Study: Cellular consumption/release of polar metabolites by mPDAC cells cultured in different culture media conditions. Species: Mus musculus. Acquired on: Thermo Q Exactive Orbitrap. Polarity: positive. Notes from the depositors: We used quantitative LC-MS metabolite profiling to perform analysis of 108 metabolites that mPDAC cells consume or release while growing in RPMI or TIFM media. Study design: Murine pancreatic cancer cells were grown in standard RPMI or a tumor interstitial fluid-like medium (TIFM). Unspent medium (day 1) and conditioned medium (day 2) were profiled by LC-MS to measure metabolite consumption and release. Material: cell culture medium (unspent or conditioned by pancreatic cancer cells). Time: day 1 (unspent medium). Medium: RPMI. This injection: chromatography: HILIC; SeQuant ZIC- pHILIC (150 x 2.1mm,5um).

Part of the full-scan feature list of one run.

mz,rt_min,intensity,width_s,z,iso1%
280.166,12.90,1.8e5,240,1,23
222.113,12.90,9.4e4,56,-,-
97.992,12.90,4.8e4,25,-,-
202.108,12.90,4.6e4,75,-,-
438.380,12.90,4.3e4,88,-,-
128.350,12.92,6.8e4,6,-,-
228.233,12.92,4.8e4,27,-,-
293.223,12.92,4.7e4,133,-,-
283.166,12.92,4.7e4,58,-,-
133.104,12.94,1.6e5,22,-,-
138.122,12.94,1.3e5,20,-,-
211.075,12.94,9.3e4,17,-,-
133.085,12.94,9.1e4,23,-,-
174.149,12.94,7.6e4,168,-,-
133.109,12.94,6.6e4,18,-,-
523.463,12.94,4.8e4,13,-,-
133.138,12.94,4.6e4,8,-,-
177.128,12.94,4.6e4,40,-,-
138.071,12.94,4.4e4,19,-,-
152.048,12.96,4.3e5,262,1,8
180.102,12.96,6.9e4,39,-,-
200.129,12.96,6.8e4,84,-,-
136.062,12.96,5.3e4,53,-,-
120.084,12.98,1.4e5,17,-,-
130.108,12.98,1.4e5,35,-,-
182.078,12.98,1.3e5,12,-,-
222.071,12.98,7.1e4,12,-,-
213.160,12.98,6.1e4,78,-,-
216.092,12.98,5.6e4,18,-,-
245.150,12.98,4.9e4,70,-,-
209.154,12.98,4.5e4,31,-,-
74.079,13.00,3.4e5,20,-,-
134.095,13.00,3.0e5,22,-,-
139.111,13.00,2.7e5,20,-,-
161.097,13.00,1.1e5,121,-,-
159.559,13.00,9.7e4,22,-,-
155.079,13.00,9.4e4,7,-,-
279.160,13.00,8.0e4,59,-,-
638.245,13.00,7.0e4,17,-,-
240.171,13.00,6.2e4,33,-,-
865.323,13.00,5.4e4,18,-,-
159.617,13.00,5.0e4,27,-,-
344.229,13.00,4.8e4,37,-,-
526.432,13.00,4.5e4,22,-,-
70.065,13.02,3.6e5,23,-,-
177.062,13.02,1.9e5,12,-,-
212.105,13.02,9.4e4,8,-,-
212.085,13.02,8.7e4,42,-,-
136.108,13.02,7.9e4,19,-,-
131.163,13.02,7.2e4,11,-,-
141.066,13.02,5.3e4,50,-,-
335.089,13.02,4.5e4,7,-,-
255.098,13.02,4.5e4,33,-,-
350.414,13.02,4.4e4,27,-,-
138.107,13.04,1.4e5,13,-,-
164.930,13.04,1.4e5,68,-,-
254.114,13.04,1.3e5,65,-,-
133.080,13.04,7.7e4,17,-,-
638.231,13.04,7.0e4,14,-,-
128.350,13.04,6.6e4,14,-,-
190.050,13.04,6.5e4,31,-,-
133.087,13.04,5.8e4,18,-,-
416.216,13.04,5.3e4,40,-,-
215.103,13.04,5.2e4,99,-,-
422.870,13.04,5.1e4,53,-,-
173.129,13.04,4.8e4,54,-,-
155.082,13.04,4.5e4,57,-,-
92.071,13.04,4.5e4,48,-,-
387.310,13.04,4.4e4,19,-,-
213.094,13.06,5.7e4,56,-,-
238.119,13.06,5.6e4,25,-,-
662.500,13.06,5.5e4,25,-,-
261.161,13.06,5.3e4,23,-,-
138.137,13.06,4.6e4,14,-,-
482.406,13.06,4.5e4,44,-,-
133.102,13.08,2.6e5,20,-,-
133.106,13.08,1.2e5,18,-,-
139.121,13.08,9.1e4,7,-,-
133.114,13.08,8.3e4,20,-,-
145.986,13.08,6.2e4,17,-,-
138.127,13.08,5.9e4,24,-,-
210.113,13.08,5.7e4,50,-,-
136.097,13.08,5.6e4,44,-,-
133.082,13.10,1.1e5,18,-,-
138.100,13.10,1.0e5,16,-,-
133.111,13.10,8.8e4,8,-,-
138.130,13.10,7.4e4,23,-,-
138.092,13.10,7.1e4,22,-,-
217.054,13.10,6.1e4,20,-,-
335.098,13.10,5.4e4,8,-,-
133.064,13.10,4.6e4,23,-,-
220.926,13.12,8.1e4,63,-,-
212.106,13.12,7.8e4,12,-,-
186.124,13.14,4.6e4,10,-,-
142.948,13.16,1.5e5,65,-,-
226.181,13.16,1.0e5,41,-,-
284.198,13.16,4.9e4,31,-,-
242.908,13.16,4.4e4,46,-,-
180.045,13.18,9.6e4,175,-,-
297.218,13.18,5.3e4,33,-,-
424.138,13.20,5.6e4,8,-,-
106.972,13.20,4.6e4,33,-,-
138.092,13.20,4.4e4,15,-,-
142.123,13.20,4.3e4,41,-,-
400.888,13.22,1.4e5,65,-,-
460.132,13.22,5.9e4,6,-,-
438.150,13.24,1.8e5,13,-,-
130.061,13.24,4.8e4,48,-,-
120.104,13.28,4.1e5,10,-,-
298.220,13.28,1.6e5,22,-,-
212.105,13.30,8.7e4,16,-,-
159.556,13.30,4.8e4,6,-,-
120.066,13.32,6.0e4,63,-,-
138.059,13.32,5.9e4,38,-,-
196.159,13.34,2.5e5,22,-,-
164.113,13.34,7.0e4,16,-,-
161.129,13.34,6.5e4,19,-,-
168.152,13.36,1.8e5,17,-,-
342.203,13.36,4.6e4,44,-,-
159.561,13.36,4.5e4,28,-,-
212.085,13.44,6.9e4,16,-,-
79.990,13.53,4.6e4,80,-,-
104.074,13.55,5.6e4,41,-,-
320.214,13.57,1.6e5,47,-,-
212.106,13.57,6.7e4,23,-,-
234.918,13.57,6.6e4,64,-,-
319.162,13.59,2.5e5,28,-,-
360.324,13.59,4.8e4,55,-,-
316.189,13.61,9.3e4,45,-,-
212.084,13.61,5.5e4,6,-,-
261.122,13.63,4.9e5,49,-,-
203.956,13.63,5.9e4,35,-,-
250.178,13.63,4.4e4,49,-,-
193.095,13.67,4.9e4,61,-,-
176.092,13.69,5.4e4,51,-,-
302.148,13.71,8.9e4,47,-,-
128.954,13.77,4.6e5,100,-,-
104.067,13.77,6.2e4,22,-,-
452.882,13.77,5.5e4,74,-,-
137.111,13.79,7.6e4,12,-,-
262.125,13.79,6.4e4,52,-,-
147.106,13.93,2.0e5,16,-,-
553.968,13.93,4.5e4,8,-,-
212.105,13.95,8.1e4,22,-,-
172.153,13.95,6.1e4,102,-,-
405.200,13.95,5.6e4,70,-,-
199.170,13.97,5.5e4,39,-,-
147.129,13.99,1.8e5,6,-,-
147.099,13.99,8.5e4,13,-,-
130.101,13.99,7.5e4,10,-,-
212.087,13.99,7.1e4,16,-,-
424.364,13.99,4.8e4,8,-,-
418.895,13.99,4.8e4,52,-,-
147.107,14.01,4.1e5,13,-,-
147.104,14.01,9.8e4,17,-,-
159.560,14.01,8.3e4,28,-,-
135.103,14.01,6.9e4,19,-,-
154.130,14.01,5.7e4,19,-,-
267.114,14.01,4.7e4,22,-,-
662.511,14.01,4.7e4,14,-,-
159.503,14.01,4.7e4,19,-,-
84.081,14.03,6.1e5,10,-,-
169.095,14.03,3.7e5,17,-,-
147.134,14.03,9.7e4,4,-,-
130.080,14.03,8.3e4,23,-,-
147.140,14.03,7.1e4,5,-,-
129.076,14.03,6.5e4,20,-,-
264.160,14.03,5.7e4,27,-,-
481.018,14.03,5.4e4,22,-,-
236.074,14.03,4.8e4,18,-,-
130.071,14.03,4.6e4,19,-,-
164.137,14.03,4.5e4,48,-,-
148.110,14.05,3.8e5,20,-,-
231.070,14.05,1.7e5,24,-,-
359.165,14.05,1.1e5,13,-,-
212.085,14.05,1.1e5,35,-,-
191.103,14.05,8.1e4,17,-,-
293.219,14.05,7.8e4,10,-,-
242.159,14.05,6.6e4,31,-,-
294.207,14.05,6.4e4,18,-,-
135.123,14.05,6.3e4,20,-,-
297.042,14.05,4.6e4,23,-,-
350.416,14.05,4.6e4,23,-,-
152.130,14.07,2.8e5,19,-,-
212.106,14.07,1.3e5,14,-,-
214.100,14.07,1.1e5,58,-,-
159.563,14.07,1.0e5,8,-,-
238.200,14.07,7.5e4,31,-,-
224.129,14.07,7.0e4,41,-,-
215.095,14.07,6.6e4,24,-,-
335.091,14.07,6.2e4,7,-,-
168.069,14.07,5.8e4,33,-,-
159.620,14.07,5.4e4,18,-,-
340.191,14.07,5.4e4,13,-,-
275.104,14.07,4.9e4,19,-,-
339.177,14.07,4.8e4,28,-,-
167.716,14.07,4.7e4,20,-,-
198.124,14.07,4.4e4,59,-,-
191.077,14.09,5.6e5,19,1,7
364.222,14.09,1.2e5,12,-,-
363.047,14.09,9.6e4,22,-,-
225.091,14.09,9.5e4,14,-,-
469.016,14.09,7.1e4,12,-,-
638.264,14.09,7.0e4,6,-,-
89.098,14.09,6.6e4,17,-,-
131.084,14.09,5.8e4,14,-,-
85.084,14.09,5.7e4,16,-,-
337.182,14.09,5.2e4,10,-,-
266.080,14.09,5.1e4,23,-,-
147.108,14.11,4.4e5,16,-,-
130.050,14.11,2.9e5,8,-,-
197.097,14.11,8.2e4,10,-,-
315.159,14.11,6.7e4,22,-,-
274.995,14.11,5.7e4,91,-,-
153.126,14.11,5.7e4,8,-,-
221.017,14.11,5.2e4,57,-,-
119.040,14.11,5.2e4,71,-,-
182.118,14.11,5.2e4,33,-,-
369.057,14.11,4.5e4,19,-,-
147.108,14.13,3.9e5,11,-,-
130.082,14.13,1.9e5,20,-,-
130.083,14.13,1.8e5,8,-,-
147.125,14.13,6.1e4,20,-,-
101.108,14.13,4.9e4,10,-,-
147.131,14.15,1.1e5,5,-,-
250.052,14.15,6.6e4,23,-,-
392.288,14.15,5.3e4,27,-,-
330.203,14.15,4.5e4,33,-,-
586.861,14.15,4.3e4,17,-,-
147.120,14.17,3.2e5,11,-,-
130.092,14.17,1.4e5,13,-,-
147.096,14.17,1.1e5,17,-,-
147.128,14.17,8.3e4,11,-,-
130.073,14.17,5.8e4,8,-,-
266.135,14.19,1.2e5,24,-,-
131.084,14.19,5.4e4,13,-,-
315.254,14.19,4.5e4,19,-,-
137.984,14.19,4.4e4,11,-,-
143.040,14.21,1.3e5,103,-,-
168.124,14.21,6.0e4,200,-,-
297.961,14.21,4.8e4,92,-,-
212.165,14.21,4.5e4,30,-,-
212.106,14.23,7.7e4,6,-,-
351.938,14.25,8.1e4,24,-,-
375.938,14.29,4.9e4,17,-,-
144.102,14.31,5.1e4,18,-,-
184.109,14.33,6.6e4,23,-,-
176.092,14.33,6.2e4,6,-,-
70.065,14.35,4.0e5,6,-,-
175.090,14.35,2.3e5,7,-,-
175.102,14.35,1.6e5,5,-,-
293.223,14.35,5.0e4,10,-,-
175.058,14.39,2.1e5,6,-,-
257.150,14.39,1.3e5,233,-,-
257.170,14.39,1.3e5,12,-,-
668.168,14.39,1.2e5,7,-,-
123.041,14.39,1.0e5,110,-,-
98.822,14.39,9.5e4,4,-,-
175.140,14.45,6.1e5,14,-,-
173.137,14.45,2.1e5,12,-,-
384.582,14.45,1.1e5,8,-,-
115.982,14.45,1.1e5,10,-,-
74.540,14.45,8.5e4,7,-,-
157.108,14.47,3.6e5,17,-,-
424.103,14.47,2.6e5,8,-,-
181.130,14.49,5.0e5,13,-,-
115.985,14.49,1.7e5,12,-,-
175.148,14.51,5.1e5,6,-,-
168.139,14.51,2.2e5,55,-,-
400.245,14.51,2.1e5,12,-,-
85.205,14.51,1.7e5,17,-,-
245.196,14.51,1.5e5,10,-,-
290.270,14.51,1.5e5,133,-,-
264.964,14.51,1.2e5,10,-,-
138.048,14.53,1.9e5,11,-,-
73.063,14.53,1.9e5,15,-,-
116.071,14.55,5.6e5,13,-,-
553.980,14.55,3.8e5,6,-,-
74.079,14.55,3.1e5,6,-,-
181.163,14.55,3.1e5,20,-,-
250.888,14.55,2.6e5,11,-,-
92.482,14.55,2.3e5,8,-,-
181.118,14.55,2.3e5,7,-,-
753.774,14.55,2.1e5,7,-,-
464.272,14.55,1.8e5,8,-,-
117.451,14.55,1.7e5,27,-,-
335.127,14.57,3.6e5,8,-,-
662.513,14.57,3.2e5,26,-,-
294.445,14.57,2.8e5,10,-,-
179.133,14.57,2.6e5,11,-,-
350.413,14.57,2.4e5,26,-,-
98.826,14.57,2.3e5,7,-,-
341.047,14.57,2.3e5,20,-,-
464.257,14.57,2.3e5,11,-,-
164.067,14.57,2.3e5,18,-,-
192.272,14.57,2.2e5,23,-,-
360.175,14.57,2.0e5,25,-,-
138.044,14.57,1.9e5,11,-,-
137.998,14.57,1.8e5,7,-,-
395.815,14.57,1.8e5,14,-,-
146.713,14.57,1.7e5,29,-,-
85.208,14.57,1.7e5,7,-,-
136.105,14.57,1.6e5,13,-,-
74.204,14.57,1.5e5,11,-,-
75.486,14.57,1.4e5,10,-,-
84.881,14.57,1.3e5,7,-,-
74.206,14.57,1.2e5,8,-,-
392.228,14.59,3.4e5,20,-,-
668.185,14.59,3.2e5,11,-,-
74.024,14.59,2.9e5,15,-,-
167.044,14.59,2.8e5,13,-,-
313.177,14.59,2.5e5,20,-,-
184.730,14.59,2.4e5,29,-,-
256.783,14.59,2.3e5,12,-,-
130.864,14.59,1.8e5,26,-,-
143.322,14.59,1.7e5,7,-,-
119.963,14.59,1.7e5,10,-,-
109.254,14.59,1.5e5,12,-,-
159.561,14.61,6.1e5,26,-,-
219.084,14.61,5.9e5,31,-,-
175.086,14.61,5.7e5,27,-,-
219.109,14.61,5.4e5,17,-,-
638.240,14.61,4.5e5,21,-,-
175.081,14.61,3.9e5,19,-,-
393.195,14.61,3.8e5,19,-,-
469.808,14.61,3.0e5,12,-,-
168.777,14.61,2.3e5,23,-,-
221.040,14.61,2.1e5,13,-,-
169.395,14.61,2.0e5,29,-,-
119.328,14.61,1.9e5,24,-,-
89.217,14.61,1.8e5,27,-,-
121.901,14.61,1.8e5,24,-,-
81.562,14.61,1.7e5,15,-,-
133.073,14.61,1.7e5,20,-,-
86.032,14.61,1.7e5,29,-,-
98.952,14.61,1.5e5,13,-,-
75.805,14.61,1.3e5,15,-,-
159.564,14.63,5.2e5,11,-,-
73.064,14.63,3.5e5,13,-,-
92.482,14.63,2.5e5,15,-,-
294.449,14.63,2.4e5,15,-,-
85.196,14.63,2.3e5,18,-,-
437.019,14.63,2.3e5,23,-,-
128.709,14.63,2.3e5,25,-,-
104.427,14.63,1.8e5,26,-,-
133.820,14.63,1.7e5,18,-,-
74.853,14.63,1.7e5,17,-,-
85.200,14.63,1.6e5,19,-,-
150.226,14.63,1.6e5,10,-,-
85.191,14.63,1.5e5,8,-,-
70.350,14.63,1.3e5,11,-,-
71.510,14.63,1.3e5,11,-,-
115.970,14.63,1.2e5,33,-,-
135.115,14.65,4.5e5,33,-,-
865.324,14.65,3.9e5,23,-,-
377.233,14.65,3.2e5,23,-,-
159.504,14.65,3.0e5,25,-,-
188.445,14.65,2.5e5,21,-,-
162.562,14.65,2.1e5,24,-,-
165.625,14.65,2.1e5,23,-,-
523.343,14.65,2.1e5,15,-,-
88.810,14.65,2.0e5,20,-,-
72.081,14.65,1.9e5,11,-,-
109.809,14.65,1.9e5,30,-,-
144.157,14.65,1.8e5,21,-,-
178.126,14.65,1.7e5,17,-,-
99.431,14.65,1.6e5,31,-,-
74.223,14.65,1.5e5,13,-,-
91.725,14.65,1.2e5,11,-,-
164.113,14.67,5.6e5,30,-,-
87.079,14.67,3.6e5,14,-,-
74.079,14.67,3.5e5,12,-,-
523.459,14.67,3.2e5,6,-,-
545.325,14.67,2.5e5,15,-,-
216.327,14.67,2.2e5,27,-,-
232.648,14.67,2.1e5,19,-,-
152.945,14.67,2.0e5,29,-,-
108.151,14.67,1.9e5,20,-,-
137.984,14.67,1.9e5,8,-,-
133.074,14.67,1.6e5,20,-,-
138.029,14.67,1.6e5,14,-,-
74.215,14.67,1.5e5,18,-,-
74.229,14.67,1.5e5,12,-,-
74.233,14.67,1.5e5,19,-,-
116.071,14.69,6.7e5,15,-,-
865.309,14.69,3.4e5,20,-,-
159.502,14.69,2.9e5,23,-,-
131.130,14.69,2.9e5,19,-,-
411.562,14.69,2.5e5,24,-,-
182.146,14.69,2.4e5,20,-,-
158.611,14.69,2.4e5,20,-,-
216.328,14.69,2.2e5,25,-,-
197.556,14.69,2.2e5,30,-,-
586.863,14.69,2.1e5,13,-,-
384.587,14.69,2.1e5,24,-,-
79.115,14.69,1.9e5,20,-,-
107.608,14.69,1.8e5,21,-,-
271.361,14.69,1.8e5,20,-,-
97.533,14.69,1.6e5,32,-,-
71.804,14.69,1.6e5,12,-,-
